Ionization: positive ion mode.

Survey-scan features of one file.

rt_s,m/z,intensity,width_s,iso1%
228,110.020,1.3e1,15,-
228,126.959,5.1e0,3,-
230,156.968,1.2e1,6,-
230,182.968,9.9e0,4,-
231,111.989,1.2e1,6,-
231,607.603,2.1e1,6,-
231,339.549,9.1e0,6,-
232,440.121,1.9e1,4,-
232,1145.291,1.8e1,3,-
232,114.972,1.0e1,4,-
232,171.998,9.1e0,6,-
233,618.073,2.9e1,3,-
233,587.146,2.5e1,3,-
233,592.131,2.4e1,4,-
234,100.507,7.1e0,8,-
234,112.020,1.1e1,7,-
235,209.157,2.8e1,2,-
235,610.706,1.6e1,3,-
235,332.547,7.8e0,4,-
235,124.955,3.0e0,5,-
235,754.075,1.4e1,2,-
235,628.176,1.0e1,4,-
235,670.095,8.1e0,3,-
235,645.163,7.1e0,4,-
236,627.151,1.6e1,5,-
237,102.088,6.4e0,3,-
238,158.008,1.6e1,13,-
238,640.277,1.0e1,4,-
239,112.961,8.4e0,6,-
239,195.922,6.1e0,4,-
239,114.971,1.0e1,3,-
239,111.528,2.0e0,4,-
240,100.511,1.1e1,6,-
240,130.008,9.1e0,6,-
241,111.980,1.5e1,5,-
241,110.018,1.4e1,22,-
242,114.975,6.5e0,2,-
242,102.018,5.5e0,5,-
242,143.960,1.5e1,2,-
242,130.005,7.1e0,6,-
